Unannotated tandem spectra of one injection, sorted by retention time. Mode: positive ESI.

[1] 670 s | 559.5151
over 30%:
559.5150
10 to 30%:
80.9515 82.9471 110.0330 140.0160 148.0405 172.9766 175.0376 197.0355 216.9228 218.9182 259.1075 280.2668 286.8172 295.0562 354.1077 356.3931 385.2695 400.0679 425.1274 432.9918 458.2081 488.3723 492.8281 513.4176 513.6248
up to 10%:
255.0602 284.8091

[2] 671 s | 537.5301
over 30%:
282.2775
10 to 30%:
80.9482 101.0955 107.9805 158.9607 162.9890 223.0968 232.9326 232.9751 274.9741 281.2976 283.2819 283.3300 293.8044 299.0612 299.3024 302.9722 311.2910 316.8925 318.7885 324.9653 336.7595 339.1750 343.8293 369.8247 491.2143 492.2414 535.3484

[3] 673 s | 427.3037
over 30%:
427.3034
10 to 30%:
90.9783 115.9664 158.9743 184.8887 209.0359 232.2299 276.1231 279.8184 368.2139 386.2036 425.2793 425.3620 425.4318 425.7722
up to 10%:
128.9513 148.9347 148.9541 162.9920 171.1492 199.0726 215.1819 218.9158 242.2845 311.0324 325.3389 359.2254 425.1530

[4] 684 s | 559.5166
over 30%:
559.5196
10 to 30%:
90.9791 107.9662 148.9831 158.9654 160.0311 175.0563 176.0782 181.9559 255.0602 274.9877 370.9651 443.2738 446.2083 515.3095 516.3304
up to 10%:
176.0598 180.8796 198.8594 226.9503 258.8200 259.9534 273.1054 311.1583 354.9879 399.2499 517.3248 536.8815

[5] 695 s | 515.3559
over 30%:
515.3536
10 to 30%:
90.9753 111.0825 162.9977 176.0637 184.8876 195.1042 199.1061 217.9785 218.9568 256.9080 366.1491 371.1948 378.3254 443.4161 469.3105
up to 10%:
148.0069 158.9641 203.0637 257.1311 284.2012 317.1726 408.7872 410.3561 426.3709 431.2198 513.3375 513.5311

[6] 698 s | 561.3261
over 30%:
559.3832 559.5188 561.3283
10 to 30%:
82.9457 90.9794 140.0661 147.0199 158.9671 184.8828 199.0366 228.2670 310.3059 330.1511 352.1595 423.1807 425.0352 428.9991 443.2082 447.2936 450.9967 457.2766 484.9936 515.3199 536.3629
up to 10%:
284.8123 491.3356 514.3979 559.2711

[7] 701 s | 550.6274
over 30%:
550.6240
10 to 30%:
95.0102 117.9591 134.0203 147.1038 183.9401 184.8903 216.9144 218.9174 246.8853 252.8775 255.1014 276.9558 283.8895 286.9893 312.0496 337.9028 346.9922 385.1648 394.9954 429.2448 430.9928 480.4063 507.2304 507.3021 512.9996 513.3914 547.4669

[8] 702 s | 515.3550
over 30%:
515.3517
10 to 30%:
90.9776 123.9908 163.0578 176.0627 180.1077 207.9851 211.0523 269.0797 283.2602 321.1464 332.8825 409.0081 453.8110 469.0588 469.3818 505.8926 512.3694 512.5016 513.2742
up to 10%:
121.1038 158.9616 179.9797 208.8632 211.2230 252.8729 278.9741 455.2562

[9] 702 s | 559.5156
over 30%:
515.3215 559.5174
10 to 30%:
86.8741 119.9994 135.0024 141.0956 158.9654 162.9969 174.0609 176.0703 184.0695 198.7864 216.9202 226.9467 232.0872 239.1446 254.0357 289.9502 298.9654 299.0376 389.2327 391.1292 405.9465 415.2347 457.2787 469.2268 514.3421 557.3543

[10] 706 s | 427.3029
over 30%:
427.3020
10 to 30%:
90.9752 117.9568 132.9865 134.0224 134.9976 138.9127 158.9622 163.0017 181.9529 190.9172 206.8911 210.0281 226.8655 226.9496 255.0566 259.1267 276.8859 296.8789 303.8239 311.2139 357.1891 358.1591 367.3312 368.3235 385.1809 425.2995 425.3528

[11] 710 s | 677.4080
over 30%:
677.4091
10 to 30%:
135.0047 158.0181 172.9742 206.1915 208.8891 218.9214 219.0567 226.9543 233.0755 245.1018 266.9773 272.9838 288.9390 319.0267 341.2066 347.1439 355.1075 385.7305 439.2440 507.3780 549.8227 551.3292 605.3920 607.4529 609.9933 669.6049 675.4324

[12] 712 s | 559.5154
over 30%:
158.9641 559.5165
10 to 30%:
90.9762 94.9501 120.1301 128.9534 134.9978 140.0421 170.9617 185.0038 201.0066 216.9263 238.9202 242.3027 256.0833 284.9052 288.1218 296.9546 302.1461 312.8189 333.2416 354.9865 389.2600 457.2899 515.3274 524.9635 525.3097 557.3468

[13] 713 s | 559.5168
over 30%:
231.0920 515.3136 559.5160
10 to 30%:
80.9498 90.9791 135.0031 148.9345 158.9602 176.0650 184.0048 226.9498 244.9556 268.8319 308.8972 314.9956 337.9539 408.1282 459.3669 463.1152 469.3087 469.4680 513.8148 515.0141 516.1245 516.3152 537.3560 550.2938 557.3857

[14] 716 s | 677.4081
over 30%:
677.4089
10 to 30%:
134.0203 135.0809 148.9490 157.1223 176.0676 198.0528 214.0227 216.9235 218.8862 226.9526 242.8477 272.9378 287.8385 320.8614 327.1157 328.9699 371.1295 401.0829 410.8755 415.0079 473.0755 480.9117 505.6735 552.3286 580.3889 640.4047 675.3422

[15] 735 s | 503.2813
over 30%:
90.9784 457.2752 503.2798
10 to 30%:
106.1214 117.0025 135.0024 140.0868 148.9345 161.0335 162.0517 162.9990 173.9901 184.8903 197.0861 229.1080 297.2083 341.2031 371.8270 399.2290 405.7904 416.2400 426.0795 434.8227 458.2846 483.0066 500.5062 501.3487 501.3781

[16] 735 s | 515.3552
over 30%:
515.3506
10 to 30%:
102.0774 134.0186 162.0567 184.8914 210.0515 219.0637 221.1182 241.0328 247.0883 257.1215 257.2681 258.2703 276.9459 283.2697 304.9030 309.8135 322.9658 397.2703 416.8161 448.9586 453.7805 469.3166 470.3083 512.4792 513.3405 513.4203 513.4680

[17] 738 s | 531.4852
over 30%:
158.9646 531.4873
10 to 30%:
80.9462 90.9772 119.0865 135.0000 146.9181 158.9941 168.8887 184.9779 189.1171 191.0300 204.9801 226.2374 226.9484 233.9138 242.8476 243.8461 253.9595 270.9788 317.8064 336.8218 366.1374 379.8035 384.7277 397.7536 429.6853 489.7840

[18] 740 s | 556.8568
over 30%:
90.9754 128.9580 134.0215 148.9758 158.9608 176.0176 188.1018 188.1427 205.1055 216.9247 218.9178 222.8598 226.9530 236.9427 261.1696 270.9843 319.0021 328.2159 342.7840 352.7967 356.9269 371.1729 408.3413 489.1117 513.3241 553.8448 554.3678 554.8359

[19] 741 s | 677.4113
over 30%:
677.4096
10 to 30%:
135.0017 148.9393 158.9819 216.9262 238.9298 252.8746 282.0407 297.2874 304.9936 306.8955 319.2189 324.8981 340.7777 343.1266 344.9000 371.1531 439.1389 461.2568 495.7330 537.2184 548.9523 551.3254 599.1146 615.3920 652.4291 660.4301 675.4374

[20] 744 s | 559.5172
over 30%:
559.5161
10 to 30%:
76.0006 80.9482 113.0587 137.0964 138.9061 176.0682 178.2083 189.0493 217.9231 218.9249 226.9603 230.9535 250.0787 282.3381 285.9637 309.1215 316.1898 316.8900 324.0068 423.1597 438.0460 493.2535 506.7480 515.3538 557.3164 557.4323 557.5370

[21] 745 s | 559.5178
over 30%:
226.9523 559.5171
10 to 30%:
134.0273 140.0446 146.9785 216.9197 216.9673 236.9857 287.0906 288.1526 353.8654 376.3140 390.8387 471.3094 514.3922 515.3141 516.3192 556.4011 557.4519
up to 10%:
200.9534 219.0394 268.9593 311.3004 320.9544 356.0863 399.2224 419.3934 526.5504

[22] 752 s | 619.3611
over 30%:
619.3651
10 to 30%:
90.9731 134.0180 135.0065 158.9647 160.0354 177.0045 186.1241 218.9151 268.8895 270.7540 283.2580 299.0467 312.8353 313.0076 337.2914 391.3675 413.0042 415.2776 548.4511 559.5161 561.3184 596.8463 615.5859 616.5961 616.9874 617.4077
up to 10%:
143.9975

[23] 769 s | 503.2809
over 30%:
503.2812
10 to 30%:
162.0491 200.9616 436.5362 457.2767
up to 10%:
102.9489 107.9662 137.0100 176.0175 176.0683 183.0918 185.8848 198.9322 228.9605 230.9923 235.0554 240.9679 243.9952 252.8784 319.1226 319.1546 320.8543 355.2724 372.9700 399.2577 419.9671 433.2075 434.2217

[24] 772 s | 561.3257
over 30%:
515.3232 559.3831 559.5165 561.3251
10 to 30%:
80.9498 90.9765 107.9682 156.9853 158.9597 226.1120 226.9518 286.9927 343.1077 352.1359 366.9558 370.0773 377.2010 391.1528 400.2354 427.1757 461.8327 479.0131 503.3385 503.4589 511.2047 559.2833 559.5936 559.7958

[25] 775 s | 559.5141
over 30%:
216.9246 559.5145
10 to 30%:
90.9827 107.9639 135.0044 158.9657 176.0646 176.9784 190.9748 200.9555 217.9662 218.9220 224.9740 226.9529 229.0021 291.0575 296.8989 316.8639 318.9960 393.9995 424.9221 440.9905 457.3146 495.0985 495.3551 515.3173 553.5662 556.3665

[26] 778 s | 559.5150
over 30%:
559.5125
10 to 30%:
128.9510 135.0046 152.9738 160.0284 162.9967 165.0129 184.8982 188.9859 215.1727 216.9182 225.9115 226.9537 229.0776 302.9066 321.9516 425.3940 438.1862 457.2832 473.3086 500.7191 513.3773 515.4332 516.3135 520.9946 538.9832 550.9648 557.4520

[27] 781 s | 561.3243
over 30%:
559.3881 559.5164 561.3271
10 to 30%:
82.0894 90.9772 120.0015 135.0050 139.0722 162.0516 165.1152 201.9180 226.9556 227.9629 245.9895 248.8756 256.0737 270.9807 345.1874 437.1800 457.2811 464.2750 504.2976 513.4001 515.3260 521.0221 524.0074 538.8359 555.0414

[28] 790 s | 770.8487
over 30%:
226.9502 627.5342
10 to 30%:
103.9719 119.0865 211.9859 215.0299 216.9216 226.2822 244.9368 265.9615 267.2695 322.9047 328.8940 334.8218 341.3015 341.3278 342.3069 354.9575 362.9279 364.9265 402.0107 430.9063 437.8784 440.1733 498.8942 568.8477 628.5374 768.5377

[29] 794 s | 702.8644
over 30%:
226.9511
10 to 30%:
90.9790 158.9623 184.0766 227.9576 294.9345 362.9226 430.9130
up to 10%:
45.9412 95.9405 107.8752 133.0875 157.1197 187.8262 228.9529 244.9585 251.3180 296.0097 313.9025 362.8594 366.7269 432.1526 459.4942 568.8380 593.1435 655.4215 669.4191 681.9649

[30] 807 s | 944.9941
over 30%:
116.1052 142.0604 142.9740 232.9235 340.8648 399.2135 423.2850 438.0945 449.1222 479.8220 544.7300 546.7268 551.7488 566.6544 574.7844 639.0565 650.7832 656.7248 664.8647 680.1542 705.3505 751.0040 795.7491 809.5184 851.2855 879.3582 882.0482 944.9991

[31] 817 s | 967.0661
over 30%:
922.0135
10 to 30%:
267.9164 344.1425 472.2234 699.7968 712.6970 803.1284 824.1529 836.6921 921.6298 923.0169 924.0002 935.5375
up to 10%:
57.0725 143.9931 188.9147 228.9872 260.8896 305.8959 333.8293 463.8333 504.9756 812.4108 819.3606 824.5524 832.2132 852.3585 920.9540

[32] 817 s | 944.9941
over 30%:
84.0824 178.9727 242.0982 264.9120 285.1263 421.8016 438.2025 681.7724 768.7520 813.5444 868.3811 912.5939 944.9902
10 to 30%:
125.0331 129.1022 168.0680 230.8845 245.0454 324.9045 332.9038 476.2840 506.1467 609.8059 627.0579 779.6813 796.5845 817.3305 922.0011

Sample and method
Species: Mus musculus
Instrument: maXis
Sample: a blank or control run
Sample: method: C18 reverse phase, ESI positive, maXis impact HD; material: duodenum tissue; extract: methanol-water (7:3)
Dataset: GF vs. SPF Mouse Duodenum
MassIVE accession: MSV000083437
